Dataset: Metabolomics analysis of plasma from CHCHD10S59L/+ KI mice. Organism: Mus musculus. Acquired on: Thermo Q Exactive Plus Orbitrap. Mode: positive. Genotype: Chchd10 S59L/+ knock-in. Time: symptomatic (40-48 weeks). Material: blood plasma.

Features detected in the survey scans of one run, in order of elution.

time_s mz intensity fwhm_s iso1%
188 138.995 6.7e5 14 -
188 477.243 5.8e5 11 -
188 237.811 5.7e5 3 -
188 140.992 3.8e5 2 -
189 238.194 2.4e6 5 -
189 83.061 1.8e6 3 -
189 240.192 7.1e5 5 -
189 155.126 6.5e5 5 -
189 177.095 4.0e5 3 -
189 237.092 5.4e5 1 -
189 373.159 5.1e5 4 -
189 279.117 7.7e5 7 -
190 128.062 1.2e6 3 -
190 182.063 8.0e5 7 -
190 167.044 6.6e5 5 -
190 239.006 5.9e5 8 -
190 296.170 2.5e6 9 -
190 238.389 7.1e5 7 -
190 116.058 3.6e5 1 -
190 239.198 4.1e5 4 -
190 274.188 1.9e6 8 -
190 128.016 1.7e6 10 -
190 165.047 1.6e6 11 -
191 239.999 1.2e6 7 -
191 154.023 1.0e6 2 -
191 231.134 7.8e5 5 -
191 389.154 6.6e5 10 -
191 238.579 6.6e5 11 -
191 416.174 5.7e5 3 -
191 144.094 4.4e5 3 -
191 191.044 1.0e6 10 -
191 153.070 7.9e5 9 -
191 167.007 7.8e5 10 -
191 99.000 4.9e5 4 -
191 180.102 4.8e5 2 -
191 237.624 4.5e5 5 -
191 210.058 2.4e6 12 -
191 128.062 1.7e6 5 -
191 137.096 5.5e5 9 -
192 165.010 2.3e6 12 -
192 106.087 2.1e6 176 -
192 86.061 1.5e6 6 -
192 740.755 7.0e5 2 -
192 215.159 1.5e6 7 -
192 155.107 5.8e5 2 -
192 118.066 5.5e5 5 -
192 350.154 5.2e5 14 -
192 143.086 4.2e5 12 -
192 116.062 1.0e6 1 -
192 59.774 6.6e5 10 -
192 256.264 6.5e5 2 -
192 59.277 4.8e5 12 -
192 162.076 2.4e6 2 -
192 197.129 1.4e6 7 -
192 283.283 1.0e6 1 -
192 129.070 9.9e5 6 -
192 180.087 6.6e5 4 -
192 336.147 5.4e5 3 -
193 172.153 1.3e6 9 -
193 237.092 7.9e5 3 -
193 364.122 7.2e5 2 -
193 239.201 6.3e5 7 -
193 207.106 5.0e5 2 -
193 89.039 4.4e5 9 -
193 240.195 1.2e6 7 -
193 168.039 8.9e5 12 -
193 67.055 7.3e5 5 -
193 137.015 5.9e5 11 -
193 451.166 4.4e5 4 -
194 116.062 1.1e6 2 -
194 74.061 9.2e5 113 -
194 149.024 4.4e5 3 -
194 165.028 1.4e6 11 -
194 166.087 6.5e5 3 -
194 192.069 4.8e5 41 -
194 166.042 2.7e6 13 -
194 335.143 2.1e6 13 -
194 115.054 1.8e6 2 -
194 321.144 1.0e6 2 -
194 141.010 1.3e6 3 -
194 100.076 4.6e5 2 -
194 154.042 4.5e5 2 -
195 237.810 7.2e5 6 -
195 238.177 6.7e5 2 -
195 139.988 3.6e5 7 -
195 154.078 5.7e5 10 -
195 114.055 3.8e5 3 -
195 149.015 4.2e5 2 -
196 116.062 1.1e6 2 -
196 215.085 4.4e5 5 -
196 740.698 5.9e5 2 -
196 238.391 5.6e5 2 -
196 184.986 4.2e5 5 -
197 238.002 2.6e6 5 16
197 115.054 1.7e6 2 -
197 430.253 3.7e5 2 -
197 279.117 5.8e5 4 -
197 59.773 4.1e5 12 -
197 307.129 1.4e6 10 18
197 238.391 3.8e5 3 -
198 304.120 1.3e6 7 -
198 238.201 8.4e5 4 -
198 207.106 6.2e5 3 -
198 390.194 6.6e5 5 -
198 104.071 3.7e5 164 -
198 333.164 5.9e5 5 -
198 391.206 7.8e5 13 -
198 256.264 6.8e5 3 -
198 331.148 4.8e5 3 -
198 740.622 4.6e5 2 -
199 415.170 1.4e6 16 -
199 116.062 5.3e5 2 -
199 347.143 2.6e6 17 21
199 144.983 6.0e5 30 -
199 149.024 5.0e5 62 -
199 312.120 4.2e5 3 -
199 170.118 1.2e6 2 -
199 180.087 5.0e5 3 -
199 391.285 4.3e5 5 -
199 283.283 3.9e5 2 -
200 342.140 2.6e6 2 -
200 61.041 1.5e6 2 -
200 364.122 5.1e5 4 -
200 144.081 5.9e5 13 -
200 416.173 4.2e5 5 -
200 162.076 2.3e6 4 7
200 325.249 2.1e6 1 -
200 296.259 1.6e6 2 -
200 174.076 1.4e6 6 10
200 375.211 8.3e5 2 -
200 280.264 5.8e5 3 -
200 323.234 4.5e5 30 -
200 330.204 4.5e5 2 -
200 187.087 1.6e6 6 -
200 151.116 9.1e5 33 -
200 155.107 4.7e5 34 -
200 446.375 3.7e5 5 -
201 61.041 1.4e6 2 -
201 151.097 4.3e5 32 -
201 224.084 4.5e5 30 -
202 405.186 7.5e5 13 -
202 254.095 5.6e5 5 -
202 429.186 1.3e6 13 27
202 435.396 6.5e5 10 -
202 256.074 5.8e5 7 -
202 227.176 4.4e5 8 -
202 285.291 4.3e5 16 -
202 367.272 1.8e6 10 23
203 120.066 4.2e5 14 -
203 200.238 3.7e5 11 -
203 363.175 6.2e5 13 24
204 360.147 9.7e5 11 -
204 266.076 4.4e5 8 -
205 263.122 9.9e5 11 -
205 189.103 5.5e5 11 -
205 277.138 2.2e6 12 17
205 113.054 9.1e5 14 -
206 83.061 1.5e6 29 5
206 61.041 1.5e6 28 -
206 325.250 1.0e6 1 -
206 296.259 6.6e5 1 -
206 240.080 4.5e5 5 -
206 342.141 1.2e6 2 12
207 205.134 4.3e5 11 -
209 204.066 7.1e5 13 15
210 221.093 8.8e5 13 -
210 471.185 1.5e6 4 22
210 309.255 6.1e5 14 23
211 432.282 1.2e6 8 -
211 228.098 8.8e5 7 11
212 265.130 5.8e5 8 -
212 391.170 7.8e5 12 26
214 242.095 8.5e5 11 -
214 296.259 5.6e5 1 -
214 351.138 6.6e5 13 -
217 272.150 3.6e5 8 19
217 105.071 9.3e5 12 11
217 140.107 8.7e5 8 11
218 200.140 2.1e6 8 11
218 282.154 3.7e5 8 -
219 157.134 1.5e6 8 -
219 253.192 4.9e5 11 -
221 228.135 3.8e5 6 -
221 308.132 3.7e5 10 -
222 138.092 7.2e5 9 9
222 375.225 4.6e5 6 -
222 330.167 1.0e6 6 19
222 243.135 6.1e5 5 -
222 389.154 5.1e5 11 24
223 114.092 5.8e5 1 -
225 400.117 4.9e5 14 22
225 334.250 4.9e5 7 22
225 273.145 4.3e5 5 16
226 88.113 5.6e5 10 -
226 387.177 4.0e5 5 -
227 342.141 1.4e6 1 12
227 296.260 4.3e5 1 -
227 191.082 5.6e5 13 13
227 265.083 5.1e5 14 -
227 204.066 4.1e5 9 -
227 175.087 3.8e5 13 -
228 221.093 5.5e5 14 17
228 355.174 4.2e5 3 20
228 242.114 5.1e5 7 -
228 219.077 4.0e5 13 16
229 201.984 1.0e6 10 -
229 764.526 4.1e5 14 -
229 114.034 4.0e5 2 -
230 61.041 1.2e6 2 -
231 86.072 4.2e5 3 -
231 115.064 2.3e6 7 -
231 405.149 8.0e5 9 18
232 419.257 1.2e6 12 18
232 160.108 4.5e5 10 -
232 377.154 1.5e6 15 -
232 86.072 4.2e5 2 -
232 205.098 3.7e5 10 -
234 83.061 1.7e6 4 6
234 61.041 1.2e6 2 -
234 114.099 4.5e5 6 -
234 114.092 5.6e5 6 -
234 130.159 5.2e5 38 -
234 120.102 3.8e5 57 -
234 431.248 3.7e5 10 -
234 274.110 4.0e5 10 -
235 273.106 2.2e6 10 -
235 61.041 1.1e6 1 -
235 162.128 4.8e5 10 -
235 462.243 1.1e6 14 -
235 114.080 4.6e5 1 -
236 155.155 7.9e5 9 16
236 61.041 1.1e6 44 -
237 217.119 1.2e6 6 -
237 114.092 6.6e5 18 -
237 170.118 5.7e5 11 16
238 96.045 3.6e5 6 -
239 83.061 1.3e6 5 8
239 155.107 3.8e5 50 -
240 154.123 3.6e5 14 -
240 214.156 5.7e5 13 -
240 400.117 4.0e5 19 -
241 342.140 4.4e5 1 -
241 203.103 6.9e5 6 -
241 448.265 4.5e5 8 -
241 312.201 7.1e5 6 14
242 338.088 1.2e6 8 19
242 476.308 1.0e6 8 21
244 158.045 5.2e5 5 -
245 175.072 6.1e5 5 -
246 184.064 1.1e6 6 5
246 490.819 9.2e5 133 -
247 74.061 6.5e5 7 -
247 477.254 5.9e5 14 -
250 239.176 2.3e6 9 -
251 219.098 7.1e5 5 -
251 404.238 1.3e6 14 23
251 72.082 4.7e5 53 -
253 258.171 1.7e6 8 -
253 84.045 8.3e5 6 -
253 172.061 2.1e6 6 -
253 211.069 9.5e5 7 -
254 234.145 4.7e5 6 -
254 171.077 5.4e5 6 -
254 342.140 5.1e5 2 -
254 86.061 9.3e5 29 -
255 114.092 6.0e5 3 -
255 448.256 5.4e5 13 -
256 112.076 5.7e5 21 -
258 330.218 8.4e5 12 27
258 230.093 4.3e5 82 -
259 197.054 5.2e5 6 -
260 342.140 5.5e5 4 20
260 255.098 2.1e6 8 -
260 175.072 5.3e5 12 10
261 418.254 3.7e5 11 28
261 316.188 1.2e6 6 -
261 74.061 6.6e5 38 -
264 323.234 6.6e5 12 -
265 252.079 3.6e5 6 -
265 112.076 5.4e5 7 -
265 83.061 1.4e6 41 -
265 229.228 6.4e5 13 17
266 221.111 7.4e5 13 -
267 321.218 1.6e6 6 22
267 362.227 4.2e5 10 -
270 323.164 4.8e5 9 -
272 330.219 5.7e5 11 -
272 342.140 5.1e5 3 -
273 383.255 4.2e5 8 -
275 72.082 6.5e5 24 -
275 301.286 6.4e5 7 20
276 348.266 5.6e5 8 -
276 454.390 3.9e5 10 33
278 72.082 6.6e5 3 -
278 243.171 5.7e5 31 -
278 520.334 7.3e5 8 27
278 127.019 4.4e5 9 -
279 60.057 5.9e5 2 -
279 751.099 6.2e5 10 39
279 127.039 5.6e5 8 -
279 501.067 1.5e6 10 -
279 626.083 1.2e6 11 -
279 303.072 8.3e5 9 16
279 376.052 7.1e5 10 -
279 448.343 4.4e5 9 38
280 128.027 8.2e5 9 -
280 60.057 8.2e5 2 -
280 127.022 9.6e5 9 -
280 61.041 9.3e5 2 -
280 414.133 3.6e5 53 -
281 126.008 4.9e5 3 -
281 126.060 3.6e5 4 -
281 167.049 1.9e6 10 -
281 83.061 1.4e6 20 -
281 72.082 6.0e5 2 -
281 60.057 7.4e5 2 -
282 61.041 9.2e5 2 -
284 130.159 5.5e5 48 -
284 160.108 4.4e5 7 -
285 303.949 4.3e5 19 -
285 446.249 5.7e5 8 24
285 283.214 5.0e5 9 19
286 61.041 8.9e5 16 -
286 428.376 1.6e6 8 28
288 86.061 5.8e5 23 -
288 128.082 4.1e5 7 -
289 351.139 1.1e6 9 -
290 218.114 6.4e5 6 8
290 201.087 4.9e5 7 -
291 418.217 6.1e5 10 25
292 198.088 4.6e5 5 -
294 464.259 4.8e5 11 28
294 351.156 1.1e6 12 21
294 112.087 2.5e6 7 6
294 156.102 4.7e5 7 -
295 424.343 2.7e6 8 29
299 406.217 8.8e5 10 24
299 72.082 6.2e5 18 -
300 150.128 5.2e5 128 -
301 88.076 2.4e6 158 -
301 114.092 6.3e5 46 -
301 195.123 4.4e5 158 -
301 61.041 9.1e5 56 -
301 112.076 6.4e5 36 -
301 401.347 2.2e6 7 -
302 114.067 1.3e6 25 5
302 446.248 5.4e5 1 -
303 209.096 9.2e5 6 8
303 140.082 9.5e5 2 6
303 72.082 6.0e5 2 -
303 216.069 4.1e5 6 -
303 86.061 6.0e5 17 -
304 398.328 2.2e6 9 -
306 72.082 6.3e5 3 -
306 399.331 6.1e5 7 -
306 342.141 2.1e6 2 12
306 189.087 4.0e5 1 -
308 342.140 2.6e6 1 13
308 189.087 9.1e5 1 -
308 173.093 7.5e5 1 -
308 305.135 7.1e5 1 -
308 171.077 6.7e5 1 -
308 203.103 6.0e5 1 -
308 143.082 5.8e5 1 -
308 170.118 5.6e5 3 -
308 153.066 5.1e5 1 -
308 180.087 5.1e5 1 -
308 231.098 3.6e5 1 -
308 130.066 3.9e5 6 -
308 396.312 5.8e5 7 22
308 272.136 3.5e5 6 -
309 242.176 1.1e6 6 -
309 112.076 5.1e5 1 -
310 322.131 5.1e5 17 -
310 189.087 4.6e5 1 -
310 171.077 3.8e5 1 -
310 305.135 3.8e5 1 -
310 173.093 3.6e5 1 -
311 289.101 4.8e5 7 16
311 234.070 4.2e5 7 -
312 170.118 1.8e6 1 -
312 111.056 1.7e6 14 5
312 305.135 1.4e6 1 -
312 143.082 1.2e6 1 -
312 173.093 1.1e6 1 -
312 189.087 1.0e6 1 -
312 330.203 9.6e5 1 -
312 171.077 9.2e5 1 -
312 125.071 8.9e5 1 -
312 188.129 8.8e5 8 -
312 203.103 7.8e5 1 -
312 113.072 7.5e5 1 -
312 153.066 6.7e5 1 -
312 231.098 6.5e5 1 -
312 180.087 6.0e5 1 -
312 185.093 6.0e5 1 -
312 201.087 4.8e5 1 -
312 446.248 4.7e5 1 -
312 112.051 4.6e5 1 -
312 81.046 4.2e5 1 -
